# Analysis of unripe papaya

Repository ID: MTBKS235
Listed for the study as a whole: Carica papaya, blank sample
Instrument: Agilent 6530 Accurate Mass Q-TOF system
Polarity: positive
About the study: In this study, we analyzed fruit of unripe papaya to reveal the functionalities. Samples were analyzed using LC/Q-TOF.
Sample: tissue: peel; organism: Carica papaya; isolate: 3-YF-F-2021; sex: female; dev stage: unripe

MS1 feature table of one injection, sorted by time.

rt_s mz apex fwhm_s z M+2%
2086 433.332 2.4e3 1 - -
2087 230.247 2.4e3 49 - -
2087 540.444 1.2e3 12 - -
2087 341.395 1.6e3 10 - -
2088 261.109 2.3e3 7 - -
2088 158.152 1.4e3 26 - -
2089 218.211 1.7e3 19 - -
2089 660.488 1.4e3 1 - -
2089 408.309 1.9e3 17 - -
2089 391.287 1.4e3 1 - -
2090 193.143 1.3e3 5 - -
2090 158.962 1.3e3 2 - -
2090 261.112 1.8e3 1 - -
2090 391.284 1.8e3 14 - -
2090 482.399 1.4e3 11 - -
2091 434.332 2.2e3 4 - -
2091 228.196 1.9e3 5 - -
2091 694.140 1.8e3 20 - -
2091 218.210 1.5e3 2 - -
2092 616.462 1.9e3 30 - -
2092 102.084 1.2e3 4 - -
2092 380.337 1.6e3 3 - -
2092 335.283 1.5e3 2 - -
2092 415.320 2.1e3 7 1 -
2092 163.131 1.5e3 1 - -
2093 434.334 2.3e3 9 - -
2093 185.093 2.0e3 16 - -
2093 279.159 1.4e3 19 - -
2093 218.211 1.4e3 5 - -
2093 158.964 1.2e3 12 - -
2094 228.196 1.8e3 2 - -
2094 261.112 1.8e3 3 - -
2094 312.363 1.4e3 2 - -
2096 380.338 1.5e3 2 - -
2096 408.311 1.8e3 6 - -
2096 572.437 2.5e3 47 - -
2097 193.145 1.2e3 5 - -
2097 438.376 1.4e3 5 - -
2097 291.250 1.3e3 5 - -
2097 308.276 1.2e3 6 - -
2097 226.181 1.2e3 3 - -
2098 420.321 1.6e3 13 - -
2099 512.419 1.2e3 3 - -
2099 230.247 2.1e3 23 - -
2099 506.371 1.2e3 7 - -
2100 408.314 1.9e3 3 - -
2100 102.086 1.6e3 5 - -
2100 274.274 1.8e3 9 - -
2100 279.159 1.5e3 4 - -
2101 163.130 1.4e3 8 - -
2101 193.144 1.3e3 7 - -
2101 115.084 1.2e3 6 - -
2101 408.309 1.4e3 2 - -
2102 312.361 1.7e3 15 - -
2102 748.038 1.5e3 12 - -
2102 394.353 1.2e3 7 - -
2102 102.088 1.4e3 4 - -
2103 158.965 1.2e3 5 - -
2103 336.309 1.7e3 27 - -
2103 660.489 1.5e3 17 - -
2103 496.417 1.4e3 15 - -
2104 408.312 1.8e3 2 - -
2104 261.109 2.1e3 22 - -
2104 228.197 1.6e3 7 - -
2104 427.372 1.8e3 6 - -
2105 352.306 2.5e3 46 - -
2105 308.281 1.6e3 2 - -
2105 185.098 1.4e3 2 - -
2106 408.314 1.4e3 2 - -
2107 218.210 1.8e3 15 - -
2107 185.094 1.8e3 5 - -
2107 420.320 1.5e3 8 - -
2107 308.277 1.4e3 4 - -
2107 284.329 1.3e3 3 - -
2108 350.324 1.5e3 13 - -
2109 380.333 1.7e3 16 - -
2109 408.311 1.9e3 2 - -
2109 163.131 1.4e3 12 - -
2111 924.015 2.6e3 20 - -
2111 246.242 1.4e3 12 - -
2113 694.141 2.1e3 20 - -
2113 279.160 1.3e3 14 - -
2113 158.154 1.3e3 6 - -
2113 115.083 1.3e3 10 - -
2114 185.091 1.7e3 3 - -
2115 424.283 1.7e3 9 - -
2115 115.088 1.2e3 2 - -
2115 335.279 1.2e3 13 - -
2117 102.084 1.2e3 5 - -
2117 279.161 1.2e3 2 - -
2117 403.232 2.3e3 12 - -
2117 185.096 1.8e3 7 - -
2117 274.273 1.6e3 3 - -
2117 408.310 1.8e3 4 - -
2117 284.330 1.2e3 16 - -
2118 261.111 1.6e3 9 - -
2118 312.361 1.2e3 18 - -
2118 308.279 1.5e3 17 - -
2118 158.153 1.4e3 47 - -
2119 228.198 1.8e3 9 - -
2119 420.320 1.9e3 13 - -
2119 103.956 1.7e3 46 - -
2119 193.143 1.4e3 19 - -
2120 230.247 1.9e3 23 - -
2120 748.037 1.5e3 15 - -
2120 158.083 1.5e3 3 - -
2120 408.320 1.5e3 2 - -
2121 163.132 1.4e3 3 - -
2122 279.157 1.6e3 3 - -
2122 433.330 1.4e3 11 - -
2123 117.092 1.2e3 6 - -
2123 444.397 1.2e3 6 - -
2123 158.081 1.5e3 29 - -
2123 149.023 1.5e3 21 - -
2123 438.371 1.2e3 4 - -
2124 512.412 1.4e3 7 - -
2124 452.391 1.2e3 6 - -
2125 924.014 2.1e3 20 - -
2125 468.388 1.7e3 54 - -
2125 163.131 1.3e3 7 - -
2126 408.313 2.1e3 7 - -
2126 261.107 1.6e3 4 - -
2126 336.306 1.3e3 1 - -
2126 335.280 1.3e3 26 - -
2126 391.285 2.1e3 34 - -
2126 424.360 1.7e3 25 - -
2126 438.364 1.3e3 7 - -
2127 528.410 2.7e3 55 - -
2127 420.320 1.7e3 24 - -
2127 98.060 1.6e3 12 - -
2128 228.195 1.6e3 9 - -
2128 380.334 1.6e3 25 - -
2129 185.095 1.5e3 8 - -
2129 261.109 1.3e3 2 - -
2130 403.232 2.0e3 5 - -
2130 408.317 1.7e3 2 - -
2132 261.110 1.6e3 6 - -
2132 336.308 1.4e3 11 - -
2133 274.271 1.6e3 4 - -
2133 218.211 2.1e3 20 - -
2133 496.417 1.3e3 15 - -
2134 427.376 2.2e3 21 - -
2134 340.389 1.3e3 3 - -
2134 408.312 1.8e3 5 - -
2134 424.284 1.3e3 6 - -
2134 748.040 1.8e3 6 - -
2134 246.241 1.5e3 19 - -
2135 228.193 1.3e3 1 - -
2136 98.061 1.5e3 15 - -
2136 308.279 1.6e3 11 - -
2136 102.087 1.2e3 2 - -
2136 427.377 2.1e3 14 - -
2138 408.314 1.7e3 2 - -
2138 141.113 1.4e3 3 - -
2138 380.335 1.4e3 5 - -
2139 572.437 2.5e3 35 1 -
2139 193.143 1.5e3 12 - -
2139 441.349 1.3e3 1 - -
2139 274.273 1.8e3 4 - -
2139 230.246 1.6e3 5 - -
2139 228.196 1.6e3 10 - -
2139 261.105 1.2e3 2 - -
2139 476.357 1.8e3 7 - -
2140 616.463 2.1e3 59 - -
2141 230.249 1.2e3 1 - -
2141 246.240 1.2e3 6 - -
2141 391.284 2.3e3 12 - -
2142 185.094 1.7e3 10 - -
2142 410.345 1.3e3 12 - -
2142 340.392 1.2e3 21 - -
2143 748.037 1.6e3 20 - -
2143 408.311 1.5e3 2 - -
2143 193.142 1.3e3 4 - -
2144 114.091 1.4e3 24 - -
2144 308.278 1.4e3 14 - -
2144 246.243 1.2e3 3 - -
2144 185.093 1.2e3 2 - -
2145 239.129 3.0e3 39 - -
2145 403.233 2.2e3 34 - -
2145 352.305 2.1e3 42 - -
2145 279.160 1.2e3 8 - -
2146 230.247 1.4e3 16 - -
2146 228.194 1.9e3 5 - -
2147 158.964 1.3e3 13 - -
2147 391.285 2.1e3 13 - -
2147 433.332 1.4e3 9 - -
2147 185.096 1.3e3 3 - -
2147 380.334 1.5e3 17 - -
2148 408.325 1.6e3 2 - -
2148 424.281 1.2e3 5 - -
2148 185.092 1.4e3 5 - -
2149 163.131 1.5e3 8 - -
2149 179.068 1.2e3 5 - -
2149 332.288 2.1e3 5 - -
2149 283.277 1.3e3 7 - -
2149 193.142 1.3e3 3 - -
2150 408.317 2.3e3 6 - -
2150 274.275 1.6e3 3 - -
2151 468.387 1.4e3 32 - -
2151 642.501 1.3e3 11 - -
